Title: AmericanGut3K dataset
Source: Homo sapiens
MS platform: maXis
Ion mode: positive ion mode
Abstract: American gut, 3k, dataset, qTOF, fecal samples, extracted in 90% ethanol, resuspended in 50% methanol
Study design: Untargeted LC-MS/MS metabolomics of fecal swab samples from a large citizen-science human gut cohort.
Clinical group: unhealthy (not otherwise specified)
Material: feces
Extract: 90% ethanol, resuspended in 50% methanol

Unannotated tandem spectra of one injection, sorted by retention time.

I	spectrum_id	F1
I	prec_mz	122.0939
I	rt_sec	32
122.0959   100
111.0199   10
107.0732   7
103.0536   7
100.9415   5
100.0945   8
//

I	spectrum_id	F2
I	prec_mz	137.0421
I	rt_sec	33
137.0456   100
134.1097   7
127.0092   8
123.0837   6
122.0831   5
121.0662   23
119.0324   7
113.0369   14
110.0388   7
109.9684   6
82.0425   4
77.0409   6
//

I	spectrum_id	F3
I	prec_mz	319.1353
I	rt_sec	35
319.1354   100
317.2093   11
317.1700   14
303.1448   6
301.0878   6
300.1318   7
275.0804   7
273.1297   6
262.1411   6
185.1295   8
175.0963   6
157.0826   11
125.0620   11
112.0894   6
112.0480   5
112.0132   13
101.0564   5
97.0659   8
//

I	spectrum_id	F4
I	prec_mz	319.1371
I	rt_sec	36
319.1337   100
317.1677   6
317.0638   5
304.1347   5
283.0653   6
274.1801   6
232.9609   5
232.1077   6
225.1172   5
201.0789   7
199.0341   5
194.1282   6
184.0587   10
172.0845   5
157.0871   8
133.0558   5
112.0171   15
110.0936   6
//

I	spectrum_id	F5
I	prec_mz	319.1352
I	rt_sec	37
319.1362   100
317.2321   6
317.1693   10
274.1780   5
227.1252   10
218.1211   6
215.1212   6
215.0209   5
201.0758   6
169.0359   5
157.0841   9
139.0830   9
137.0771   5
126.0990   6
126.0319   7
112.0139   12
99.0439   8
84.0806   5
//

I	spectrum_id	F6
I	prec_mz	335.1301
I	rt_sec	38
335.1281   100
333.1448   17
333.0669   32
325.0332   11
319.0687   11
318.1166   17
300.1288   11
267.1337   22
235.1058   13
233.1141   11
203.0921   11
200.1236   11
178.0685   12
177.1010   17
174.0931   10
173.1250   13
162.0948   20
101.0610   13
//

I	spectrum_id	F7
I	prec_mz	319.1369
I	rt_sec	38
319.1337   100
317.1499   8
300.1838   4
290.1371   4
256.1025   4
211.0895   4
201.0823   5
189.1032   4
187.7977   4
157.0899   8
139.0111   4
136.0672   4
126.0900   5
125.0581   5
112.0154   8
101.0571   6
81.0348   4
75.0480   4
//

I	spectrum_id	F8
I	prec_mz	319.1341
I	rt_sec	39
319.1347   100
317.1377   11
309.1236   4
301.1157   8
277.9996   5
269.1783   6
263.0953   6
259.0801   5
215.0981   5
209.1279   8
207.1180   6
204.0684   5
175.1020   5
158.0878   5
144.1028   5
138.0538   6
125.0621   6
112.0173   5
//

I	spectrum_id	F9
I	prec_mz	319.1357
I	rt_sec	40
319.1346   100
317.1666   3
298.0692   2
254.0770   2
201.0735   3
200.0756   4
175.0928   3
174.0991   2
165.0879   2
147.0784   3
144.1348   3
139.0836   2
136.0801   3
133.0651   2
126.0894   2
125.0602   7
112.0147   6
95.0493   4
//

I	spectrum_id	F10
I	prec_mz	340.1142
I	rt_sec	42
340.1138   100
338.1877   12
338.1687   11
338.0930   12
324.1530   13
323.1339   9
320.1636   9
320.1174   7
311.0743   7
262.0916   8
223.1248   9
204.0684   7
188.1179   8
167.0908   10
167.0551   13
166.0882   15
133.9939   7
120.0800   8
//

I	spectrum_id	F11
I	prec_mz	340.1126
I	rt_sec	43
340.1141   100
338.1626   10
338.1241   14
324.1345   10
300.0492   10
299.1993   8
280.1079   10
252.1296   8
229.1051   14
221.0979   9
209.0979   8
166.0845   34
166.0478   9
163.1264   11
135.0822   15
133.9941   18
120.0783   11
97.0289   8
//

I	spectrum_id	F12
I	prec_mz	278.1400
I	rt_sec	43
278.1403   100
260.0847   12
242.0855   11
232.0879   18
218.0741   13
204.0850   13
202.0860   17
198.1284   10
185.0796   11
179.1042   11
177.0395   13
172.1006   13
157.0712   14
150.0700   15
143.0699   13
135.0353   15
97.0290   25
95.0575   12
//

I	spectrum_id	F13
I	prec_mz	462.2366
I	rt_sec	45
444.1572   12
371.0730   9
313.1971   10
299.1751   19
291.0947   14
269.1407   9
182.0535   11
171.0623   10
167.0912   13
167.0526   18
166.0859   100
143.0707   24
141.0098   9
140.0392   9
121.0881   11
120.0821   66
109.0286   12
107.0551   9
//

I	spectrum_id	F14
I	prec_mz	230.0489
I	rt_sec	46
230.0483   100
228.1380   19
217.0573   17
214.1109   24
213.0848   24
210.0315   17
206.0864   24
201.0790   25
185.1306   19
184.0427   20
157.0640   17
152.1047   19
151.0958   23
140.0042   19
138.1016   24
129.1012   21
126.0519   21
114.0671   28
//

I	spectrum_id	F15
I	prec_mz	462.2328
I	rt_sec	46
460.1585   12
407.0196   9
361.8365   11
353.1313   9
340.1091   12
249.0773   11
244.1179   13
238.0707   15
203.0915   9
192.0620   9
167.0512   10
166.0849   100
143.0688   10
139.0381   8
121.0886   12
120.0830   46
99.0453   9
84.0415   9
//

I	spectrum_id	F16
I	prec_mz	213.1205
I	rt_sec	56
213.1244   48
197.0645   10
195.1212   100
194.0783   7
177.1043   20
170.0779   6
167.1849   6
167.0304   7
165.0981   7
162.0701   7
155.0844   11
149.0914   5
143.9975   7
140.0688   8
134.0893   7
133.0847   37
89.0602   26
84.0738   5
//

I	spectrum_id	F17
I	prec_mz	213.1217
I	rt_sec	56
213.1223   24
196.1327   6
196.0980   7
195.1214   100
195.0828   4
194.0927   5
186.0797   4
185.1075   6
177.0960   4
176.0887   4
170.0789   6
168.0530   4
166.1056   4
154.0837   4
133.0871   12
131.9328   4
89.0598   20
84.0786   4
//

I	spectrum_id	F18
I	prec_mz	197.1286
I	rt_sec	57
197.1258   100
193.9739   13
185.0337   17
179.0883   24
178.0344   16
174.0385   19
168.0562   20
166.8119   18
154.9406   13
153.0714   18
152.0709   14
134.0913   22
112.0873   12
110.0696   17
108.0751   13
97.0420   19
90.0645   32
87.0446   14
//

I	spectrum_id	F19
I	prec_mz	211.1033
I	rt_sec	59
195.1223   100
195.0788   9
193.1353   7
189.0629   7
180.0899   6
177.0981   10
174.0770   7
165.0630   7
164.0990   8
164.0719   8
163.0961   20
147.0899   12
133.0827   15
132.0798   7
110.0582   13
101.0583   9
89.0592   30
83.0489   6
//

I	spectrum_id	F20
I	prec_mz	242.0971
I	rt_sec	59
242.0970   100
223.0564   7
218.1383   9
214.9893   7
214.0487   6
210.1178   6
204.0671   6
198.0813   7
196.9160   7
178.0964   6
174.1123   6
164.0782   6
163.0373   6
153.0563   6
151.0923   6
137.0395   6
114.1283   7
108.0835   6
//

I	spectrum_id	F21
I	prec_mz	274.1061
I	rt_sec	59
274.1072   100
271.9546   16
268.1323   11
265.1562   12
232.1210   15
229.1642   11
218.1085   12
216.8182   11
216.0709   17
185.1345   16
183.1023   12
177.0107   10
176.1060   16
164.0756   11
149.0587   19
116.0693   18
114.0956   14
110.0672   11
//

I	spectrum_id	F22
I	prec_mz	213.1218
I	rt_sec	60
213.1213   37
196.1235   15
196.0922   8
195.1212   100
194.0943   6
189.1204   5
189.0959   5
177.1054   15
157.0789   6
154.0095   6
150.0787   5
148.0944   7
140.0700   5
135.0460   5
133.0833   21
131.9523   6
107.0698   5
89.0579   20
//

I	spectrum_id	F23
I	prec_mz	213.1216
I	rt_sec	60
213.1211   40
196.1237   9
195.1215   100
194.0861   5
190.0656   4
184.0530   5
177.1051   5
177.0662   4
166.1006   4
162.0032   4
151.0956   4
143.9958   4
140.0693   6
139.0890   8
133.0839   17
124.0765   4
121.0757   4
89.0592   14
//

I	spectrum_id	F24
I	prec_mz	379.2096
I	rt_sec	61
379.2074   100
367.1781   8
361.1745   9
322.1204   9
297.9813   8
286.1162   8
266.0523   8
266.0341   8
260.0587   7
234.1342   34
216.1213   17
210.0665   8
203.0979   9
196.0932   8
193.0697   7
186.1086   10
176.0606   8
118.0835   11
//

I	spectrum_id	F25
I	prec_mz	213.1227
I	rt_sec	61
213.1226   59
203.1078   4
196.1192   7
195.1192   100
195.0712   5
194.0787   5
186.0590   5
178.1177   5
177.1080   22
168.0821   5
166.1041   5
136.0762   4
135.0437   5
133.0863   28
126.0583   5
114.0632   4
89.0581   19
87.0308   4
//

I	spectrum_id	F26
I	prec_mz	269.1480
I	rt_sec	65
269.1494   100
258.0849   7
251.1441   6
235.1015   6
233.0934   8
222.1176   6
169.0916   11
163.8995   9
161.1297   7
156.0272   6
147.1127   5
146.0581   8
145.0707   7
140.0283   6
133.0849   6
124.0741   6
115.0524   7
110.0354   5
//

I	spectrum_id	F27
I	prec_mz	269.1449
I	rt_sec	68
269.1479   100
257.0558   5
254.1038   5
250.1063   6
246.1618   6
238.1279   6
238.0824   5
209.0383   5
204.0616   7
198.0374   6
193.0614   6
180.0410   6
173.0934   5
169.0489   6
167.0612   5
138.0658   5
95.0829   5
89.0415   5
//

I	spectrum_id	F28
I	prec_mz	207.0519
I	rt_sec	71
196.8633   7
191.0776   3
190.0511   4
189.0846   3
189.0309   2
178.0804   2
174.1316   4
171.0466   3
168.0566   5
163.1105   4
163.0577   7
162.0532   100
161.0140   4
160.0255   3
148.0397   7
145.0450   2
144.0442   18
128.0606   3
//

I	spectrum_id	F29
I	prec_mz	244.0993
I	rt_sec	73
236.1272   69
227.0954   58
225.0876   79
223.0357   62
181.1185   58
177.9516   58
161.0474   67
158.0968   77
155.9779   56
154.0832   71
149.0573   60
145.0625   62
140.1450   56
123.0448   100
114.0914   52
114.0687   56
112.0266   83
105.0351   52
//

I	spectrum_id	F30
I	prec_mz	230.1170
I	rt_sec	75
230.1139   100
227.0584   11
214.0803   11
214.0479   10
212.1644   11
202.0596   10
200.0695   15
199.0952   11
183.0594   17
172.0690   18
161.0395   13
146.0775   10
141.9586   12
141.0215   9
140.0794   12
129.1006   9
116.0695   12
113.0206   15
//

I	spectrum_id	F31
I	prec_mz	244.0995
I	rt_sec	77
244.0960   100
242.1465   8
227.1001   12
208.0407   9
201.1059   8
200.0958   9
198.1490   9
194.9419   8
184.0580   8
183.0730   11
176.0309   13
163.0631   9
162.0047   8
154.0866   13
153.0506   10
139.0725   10
123.0439   12
108.0454   24
//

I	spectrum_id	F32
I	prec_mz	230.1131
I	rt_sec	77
230.1167   100
222.1049   7
215.0964   17
213.0960   11
212.0873   10
200.0730   6
194.1209   5
184.9703   7
184.0927   21
176.0747   6
176.0406   5
172.0692   10
166.0848   10
151.0127   5
145.0640   6
142.1244   6
138.0896   17
86.0991   6
//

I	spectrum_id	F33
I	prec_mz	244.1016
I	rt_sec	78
226.1025   35
199.1075   53
193.0735   26
189.0882   27
181.0906   53
178.0499   28
173.0514   52
161.0590   38
151.0595   29
148.0865   30
147.8833   51
134.0577   32
133.0579   25
124.0459   32
123.0431   100
114.0925   28
110.0716   25
108.0439   61
//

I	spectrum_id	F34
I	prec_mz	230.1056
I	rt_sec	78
215.0940   65
213.0975   18
212.0919   100
212.0517   11
201.0716   12
200.7927   15
200.0653   13
187.9568   11
185.1024   11
184.0937   80
183.0659   16
166.0832   29
166.0316   10
138.0881   12
119.0525   11
100.0771   19
97.9904   9
86.0963   22
//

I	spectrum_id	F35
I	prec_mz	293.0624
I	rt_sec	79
293.0619   100
291.1474   13
278.0847   7
261.1187   7
232.1259   9
230.0974   8
219.0021   9
214.0507   9
210.9598   11
206.9853   9
188.1060   9
171.1391   8
147.1031   8
143.9648   8
130.9986   11
111.0427   12
85.0645   8
77.0366   11
//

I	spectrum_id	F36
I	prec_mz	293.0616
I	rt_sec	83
279.7900   70
277.1466   51
273.0968   52
251.0217   57
250.1334   85
213.0195   46
199.1110   44
196.1059   59
186.0081   49
175.1054   48
174.0920   69
162.0862   56
157.0629   48
154.0143   49
126.0922   54
112.0782   100
112.0323   59
85.0677   67
//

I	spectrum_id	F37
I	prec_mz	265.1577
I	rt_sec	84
265.1551   100
254.9557   7
243.1282   10
243.0497   13
237.0681   11
237.0003   8
223.0611   10
220.0359   9
205.0932   7
185.0234   7
166.0996   8
166.0804   16
165.1004   44
162.0443   10
123.0530   17
116.0243   8
86.0981   10
83.0488   8
//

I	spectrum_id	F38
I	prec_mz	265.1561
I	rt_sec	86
265.1578   100
249.1163   19
247.0681   10
241.0018   9
222.0629   9
220.0639   9
216.0581   9
209.0925   11
188.0517   10
175.0849   10
174.0778   8
166.0895   10
165.1013   9
164.9428   9
161.0598   9
149.0753   14
123.0959   20
114.0719   15
//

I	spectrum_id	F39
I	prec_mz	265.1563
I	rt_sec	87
265.1562   100
248.1289   8
246.1311   10
238.1054   8
230.0780   8
221.0457   9
220.0660   12
203.0834   13
193.0499   8
189.1597   9
175.0699   8
172.0956   9
165.1041   28
162.0602   12
152.0533   8
143.0715   9
101.0580   9
83.0484   8
//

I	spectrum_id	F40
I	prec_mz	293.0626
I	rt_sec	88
293.0618   100
265.1827   9
252.9370   11
247.1363   11
240.1289   9
225.1199   10
216.0626   9
196.0951   8
195.0984   8
189.0554   9
178.0866   12
175.9924   9
174.0714   11
153.0401   9
143.1062   11
137.0862   10
134.0938   9
133.1027   9
//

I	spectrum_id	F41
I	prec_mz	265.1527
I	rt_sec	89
265.1545   100
248.1523   9
246.1100   7
238.0639   7
230.1181   5
208.0570   8
205.1139   9
203.0607   6
188.0688   5
184.0706   5
166.1034   5
165.1026   17
163.0871   7
161.0630   7
148.1107   7
137.0699   5
137.0268   8
123.0681   7
//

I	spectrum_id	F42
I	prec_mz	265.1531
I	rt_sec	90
265.1519   100
253.0474   12
247.0778   7
220.1312   7
196.0818   9
189.1003   7
185.1004   6
184.1145   6
176.0688   7
175.0709   6
174.0975   6
166.1015   12
165.1042   15
152.0099   7
147.0192   7
135.0681   9
121.0987   6
91.0392   7
//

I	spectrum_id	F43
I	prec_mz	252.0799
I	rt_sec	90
252.0825   100
245.1348   7
235.0668   7
234.9504   6
224.1444   15
211.0855   5
205.0304   12
197.0682   9
192.0250   10
171.0980   5
154.0824   6
149.0337   5
118.0633   5
93.0546   6
90.0530   5
88.0389   8
84.0800   5
84.0443   6
//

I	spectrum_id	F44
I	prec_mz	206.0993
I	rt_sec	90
190.0748   5
189.0704   11
188.0699   100
188.0377   3
170.0596   10
161.1050   5
147.0626   6
146.0588   37
146.0341   6
144.0801   15
143.0681   3
142.0848   5
142.0638   9
132.0775   3
120.0825   5
117.0711   3
116.0470   5
115.0466   6
//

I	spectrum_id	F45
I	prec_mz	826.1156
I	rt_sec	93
684.5436   11
624.0370   9
623.0413   14
622.0272   100
558.0172   10
522.0072   7
467.0886   7
463.0786   8
429.1055   9
379.0912   9
335.8997   9
304.0690   7
277.7828   7
242.0430   7
205.0967   36
196.0637   8
188.0700   18
159.0900   8
//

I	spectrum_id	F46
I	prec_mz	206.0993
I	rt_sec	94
189.0723   13
188.0696   100
170.0591   4
160.0941   3
159.0918   8
147.0649   3
146.0609   34
144.0782   7
143.0775   2
142.0629   6
132.0796   4
130.0625   3
118.0638   12
117.0592   2
//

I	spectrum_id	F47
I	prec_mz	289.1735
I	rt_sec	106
289.1760   100
253.1319   6
249.9874   6
245.0625   7
242.1134   9
231.0832   12
221.1014   6
213.1388   7
209.9793   6
203.0658   6
189.1093   6
185.0806   6
184.0724   6
172.1104   6
171.1184   7
171.0777   5
154.1176   5
154.0560   7
//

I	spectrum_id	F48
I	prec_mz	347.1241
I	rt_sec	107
347.1234   100
345.1946   24
345.1511   19
330.1226   10
323.1537   11
302.1113   13
301.1237   10
284.0858   12
283.1043   12
273.1182   23
265.1149   11
230.1151   12
171.0795   10
167.0789   82
163.0357   12
136.0733   13
121.0708   10
84.0813   11
//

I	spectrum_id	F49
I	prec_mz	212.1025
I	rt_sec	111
212.0998   100
201.0416   9
197.0565   57
195.0995   9
194.0892   46
191.0981   13
169.0588   21
169.0367   9
168.0838   14
164.0461   8
161.9956   9
146.0069   11
143.9932   8
140.0697   7
136.0749   10
129.0676   7
126.0696   8
95.0474   9
//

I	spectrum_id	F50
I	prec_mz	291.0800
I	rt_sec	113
291.0840   100
289.1702   10
289.1198   15
289.0890   40
274.1531   11
269.0468   7
247.1153   7
239.8981   8
227.0552   8
204.0449   9
195.0847   8
193.0999   8
169.0869   7
169.0587   7
156.0983   7
123.0418   10
116.0672   10
84.0467   8
//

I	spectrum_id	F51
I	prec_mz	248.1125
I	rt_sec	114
248.1123   100
235.9658   8
232.0937   7
232.0423   5
230.1005   22
217.1241   4
217.0888   7
216.0830   16
215.0762   14
212.1194   5
203.0944   8
202.0742   12
187.0278   4
178.0237   5
159.0629   5
155.0636   4
154.0902   6
110.0718   4
//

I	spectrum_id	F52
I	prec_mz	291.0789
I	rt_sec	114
291.0813   100
289.0883   78
277.1490   8
274.1489   10
247.1237   7
243.1245   8
232.0877   8
231.1017   7
226.1107   11
215.1368   9
197.0581   10
186.1046   9
182.0766   10
173.1254   10
130.0871   10
124.0821   8
121.0478   9
116.0727   13
//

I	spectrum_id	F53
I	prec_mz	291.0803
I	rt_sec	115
291.0816   100
289.0876   67
271.1068   11
253.1418   8
249.0370   10
248.0391   9
244.1486   10
234.0786   8
231.0724   10
201.1074   10
197.9884   11
195.0485   9
182.0925   8
178.9980   11
133.0150   9
127.0370   14
121.1028   9
111.0380   7
//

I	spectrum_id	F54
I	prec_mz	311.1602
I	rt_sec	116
311.1619   100
309.1711   9
295.0540   9
264.1443   11
253.1505   10
249.1572   10
246.0168   12
222.1281   9
217.1038   9
211.1040   47
207.1211   11
195.0638   27
180.0636   11
161.1131   8
136.0382   8
111.0530   19
101.0594   16
79.0241   9
//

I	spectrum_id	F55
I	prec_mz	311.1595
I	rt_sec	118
311.1573   100
309.1755   12
309.1402   7
295.1295   4
294.1500   3
291.1229   3
255.1157   4
254.1034   5
238.1169   3
235.1063   6
212.1137   6
211.1066   40
195.0669   8
187.1110   3
147.0931   3
118.0823   4
111.0576   7
101.0529   5
//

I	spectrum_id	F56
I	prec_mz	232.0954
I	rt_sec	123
232.0973   100
217.0966   8
190.0646   4
188.0710   9
182.0624   4
175.0621   3
173.1200   3
171.0671   5
162.0665   4
151.0611   9
149.1067   4
143.9359   3
138.0529   7
129.1032   5
117.0556   6
98.0633   4
86.0894   4
84.0844   4
//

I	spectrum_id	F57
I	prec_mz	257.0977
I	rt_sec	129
257.0984   100
239.1493   4
239.0880   5
238.0256   5
212.0678   3
211.1325   3
211.1104   4
209.1243   3
197.0970   3
187.1064   5
179.0323   3
176.0921   3
171.0325   4
163.0641   3
152.9992   5
146.0980   3
126.0880   3
76.0355   3
//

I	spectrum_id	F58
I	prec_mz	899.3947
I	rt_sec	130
779.2755   7
603.2657   10
441.2085   15
402.1268   7
383.1520   18
330.1418   9
281.1717   7
279.1460   73
221.0972   31
203.0918   73
185.0837   39
173.0816   8
143.0687   100
143.0331   7
131.0694   10
117.0564   8
113.0608   11
97.0289   21
//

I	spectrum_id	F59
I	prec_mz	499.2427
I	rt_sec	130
497.3313   10
497.2276   15
497.0609   9
496.1831   17
435.0604   9
310.1574   10
279.1375   16
261.1435   24
200.1936   10
196.0680   9
185.0784   26
184.0881   9
167.0723   14
161.0789   10
143.0695   100
132.8299   10
113.0597   13
101.0620   11
//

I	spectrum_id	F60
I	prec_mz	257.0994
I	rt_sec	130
257.0982   100
238.9378   3
235.0454   3
218.0923   2
196.0805   4
171.0237   3
168.0530   2
167.0816   3
161.0607   2
158.1181   2
150.0876   3
141.0951   2
140.0721   3
136.0740   2
133.0854   5
128.0573   2
127.0787   2
89.0589   2
//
